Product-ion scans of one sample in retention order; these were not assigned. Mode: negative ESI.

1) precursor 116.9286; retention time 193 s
# peak_mz	Rel. Int.
116.9286	100
99.9258	12

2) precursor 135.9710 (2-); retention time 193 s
# peak_mz	Rel. Int.
135.9711	100
109.9421	8
80.9649	5
105.9604	2
79.9570	1

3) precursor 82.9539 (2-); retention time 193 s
# peak_mz	Rel. Int.
82.9539	100
66.9588	4

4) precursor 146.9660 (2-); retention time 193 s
# peak_mz	Rel. Int.
61.9879	100

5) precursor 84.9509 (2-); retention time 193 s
# peak_mz	Rel. Int.
84.9510	100
68.9558	2
60.1476	1
64.7752	1
57.5400	1
56.0498	1
66.4315	1
65.3500	1

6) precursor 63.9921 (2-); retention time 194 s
# peak_mz	Rel. Int.
63.9921	100
63.9619	3

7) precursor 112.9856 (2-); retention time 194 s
# peak_mz	Rel. Int.
68.9953	100
81.9530	99
97.9481	30
81.9614	29
82.9607	8
95.9523	7
96.7330	6
97.9303	6

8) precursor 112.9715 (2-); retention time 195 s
# peak_mz	Rel. Int.
112.9717	100
68.9954	8
81.9529	8
97.9481	2

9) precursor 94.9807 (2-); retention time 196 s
# peak_mz	Rel. Int.
94.9808	100
79.9571	26
76.9697	1
108.4364	1
63.6543	1
60.3672	1

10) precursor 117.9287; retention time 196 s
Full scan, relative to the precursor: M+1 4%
# peak_mz	Rel. Int.
117.9288	100
100.9260	9

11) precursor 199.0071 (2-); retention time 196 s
# peak_mz	Rel. Int.
199.0073	100
135.0453	11
96.9601	3
176.5555	2
172.9759	2
173.7585	2
84.7832	2
207.4734	2
119.4379	2
180.1434	2
196.2579	2
117.5473	2
187.9257	2
177.2841	2
60.7885	1
61.9670	1
52.5537	1
65.9659	1
52.6110	1

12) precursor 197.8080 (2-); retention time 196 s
# peak_mz	Rel. Int.
112.9720	100
162.8395	79
124.1309	72
186.8674	68
154.5240	67
188.6005	65
128.1996	63
168.4538	62
215.0373	61
68.9212	60
73.7195	60
86.8403	58
102.2050	58
99.2579	56
101.5206	56
99.1927	55
88.6050	55
61.8599	54
58.8360	53
80.7675	51

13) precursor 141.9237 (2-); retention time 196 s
# peak_mz	Rel. Int.
99.9259	100
109.9340	70
141.9240	38
57.8755	3
125.9353	3
121.7756	3
159.1354	3
60.0166	3
91.6335	3
59.0133	3
117.2674	3
91.9821	3
64.8276	3
50.2896	2
80.3399	2
69.0875	2
54.4011	2
55.6206	2

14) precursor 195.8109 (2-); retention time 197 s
# peak_mz	Rel. Int.
110.9758	100
160.8423	23
195.8113	11
61.9878	4
186.5402	2
166.3201	2
75.0175	2
132.6818	2
118.8262	2
206.0239	2

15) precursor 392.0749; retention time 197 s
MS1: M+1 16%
# peak_mz	Rel. Int.
307.0978	100
161.0246	41
250.0637	15
57.0340	2

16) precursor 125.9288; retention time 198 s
# peak_mz	Rel. Int.
125.9290	100
91.6337	2
95.3838	2
65.7486	2
86.8379	2
62.3628	2
71.5496	2
58.5099	2
75.0098	1
53.7932	1

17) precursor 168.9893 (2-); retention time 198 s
# peak_mz	Rel. Int.
168.9896	100
110.9760	38
123.0066	11
177.1021	11
117.3825	9
63.6074	9
121.3002	9
83.8057	9
70.7824	9
79.6338	8
93.6532	8
80.4087	8
56.4925	8
78.5404	8
65.7100	8
58.0357	7

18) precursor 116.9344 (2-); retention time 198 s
# peak_mz	Rel. Int.
99.9258	100

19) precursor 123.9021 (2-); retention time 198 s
# peak_mz	Rel. Int.
123.9021	100
91.6333	6
128.5487	1
106.5456	1
94.6002	1
93.0714	1
69.3219	1
70.2145	1
89.7523	1
93.5700	1
69.4461	1

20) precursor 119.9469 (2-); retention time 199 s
# peak_mz	Rel. Int.
61.9879	100
79.9571	4
119.9473	2

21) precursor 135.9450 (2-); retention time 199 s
# peak_mz	Rel. Int.
135.9452	100
109.9421	88
80.9649	58
105.9604	23

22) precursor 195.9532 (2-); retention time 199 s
# peak_mz	Rel. Int.
110.9758	100
160.8424	29
61.9879	11
158.8185	4
119.0914	4
199.5513	4
76.8172	3
110.5069	3
167.9100	3
161.2184	3
207.8381	3
136.7315	3
111.2563	3
170.4550	3
80.2218	3
57.3045	3
106.2684	3
73.7688	3
80.8770	2
67.3642	2
52.3278	2

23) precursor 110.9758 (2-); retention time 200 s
# peak_mz	Rel. Int.
110.9758	100
79.9571	9
95.9523	2
80.9650	2

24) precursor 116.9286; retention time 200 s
# peak_mz	Rel. Int.
116.9286	100
99.9258	11

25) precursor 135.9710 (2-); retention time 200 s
# peak_mz	Rel. Int.
135.9711	100
109.9421	9
80.9649	6
105.9605	3

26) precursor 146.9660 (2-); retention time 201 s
# peak_mz	Rel. Int.
61.9879	100
146.9663	3

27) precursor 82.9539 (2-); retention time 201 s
# peak_mz	Rel. Int.
82.9539	100
66.9588	3

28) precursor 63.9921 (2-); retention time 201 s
# peak_mz	Rel. Int.
63.9921	100
63.9620	2

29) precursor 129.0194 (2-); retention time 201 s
# peak_mz	Rel. Int.
85.0293	100
129.0195	16
136.8509	3
91.6329	3
97.3861	3
118.5423	3
74.8611	3
116.4046	3
61.2651	3
126.2244	3
122.1842	3
80.5376	3
52.0126	3
64.4483	3
65.1419	3
55.1628	3
53.2354	3

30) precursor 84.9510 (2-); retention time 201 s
# peak_mz	Rel. Int.
84.9510	100
68.9558	2
70.7042	2
99.4075	1
59.0135	1
65.7272	1
64.5667	1
95.6357	1
91.6333	1
67.3121	1
63.8349	1
63.7697	1
95.2984	1
66.1629	1

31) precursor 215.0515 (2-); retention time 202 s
# peak_mz	Rel. Int.
215.0516	100
225.4578	2
130.7581	2
139.2479	2
130.1277	2
106.6076	2
202.9224	1
127.2199	1
99.0117	1
99.6012	1
73.2167	1
111.5578	1
97.3607	1
53.7762	1
66.2104	1
61.3194	1
54.1011	1

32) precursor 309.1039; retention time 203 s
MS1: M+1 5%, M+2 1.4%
# peak_mz	Rel. Int.
309.1041	100
252.0698	67
162.0280	60
161.0246	48
163.0291	41
251.0671	20
57.0340	15
250.0641	8
58.0374	3
59.0383	2
173.8072	2
225.0824	2
183.9667	2
187.8678	2
212.9142	2
223.2678	1
265.9271	1
193.8036	1
191.8425	1

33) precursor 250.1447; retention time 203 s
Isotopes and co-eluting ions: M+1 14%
# peak_mz	Rel. Int.
250.1449	100

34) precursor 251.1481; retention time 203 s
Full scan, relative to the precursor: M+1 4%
# peak_mz	Rel. Int.
251.1484	100
91.6326	2

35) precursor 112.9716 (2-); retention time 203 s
# peak_mz	Rel. Int.
112.9717	100
68.9954	10
81.9529	9
97.9481	1
82.9608	1
109.3948	1
93.1347	1
84.3028	1
120.8331	1
69.9632	1
110.5116	1
121.7697	1
67.2677	1
121.2020	1
81.9789	1
58.1457	1
65.7630	1
51.3223	1

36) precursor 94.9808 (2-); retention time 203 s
# peak_mz	Rel. Int.
94.9808	100
79.9571	24
101.5362	1
71.6072	1
67.0296	1
114.8129	1
101.0627	1
79.9850	1
56.4743	1
60.7389	1
52.0541	1
61.0993	1

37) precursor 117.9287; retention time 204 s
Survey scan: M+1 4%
# peak_mz	Rel. Int.
117.9288	100
100.9259	8
101.0255	1
84.0237	1
91.0405	1
57.0121	1
66.9703	1

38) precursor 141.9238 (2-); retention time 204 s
# peak_mz	Rel. Int.
99.9258	100
109.9340	76
141.9240	38
98.1863	3
156.8049	3
146.4906	3
135.1517	3
69.3807	3
99.1604	3
71.6323	3
91.6339	3
95.9364	3
82.1749	3
90.2902	3
117.2222	3
110.6163	3
50.5890	3
89.7548	2

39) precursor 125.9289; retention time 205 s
# peak_mz	Rel. Int.
125.9290	100
106.1486	1
102.4628	1
102.8349	1
67.3403	1
60.7516	1
83.0114	1
70.8160	1
70.5612	1
91.6288	1

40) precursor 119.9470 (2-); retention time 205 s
# peak_mz	Rel. Int.
61.9879	100
119.9471	4
79.9572	2

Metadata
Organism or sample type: Mus musculus
Acquired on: Thermo Exactive Plus Orbitrap
Treatment: LPS
Time: 9 h
Genotype: wild type
Material: bone marrow-derived macrophages
Method: HILIC, negative mode
Sample: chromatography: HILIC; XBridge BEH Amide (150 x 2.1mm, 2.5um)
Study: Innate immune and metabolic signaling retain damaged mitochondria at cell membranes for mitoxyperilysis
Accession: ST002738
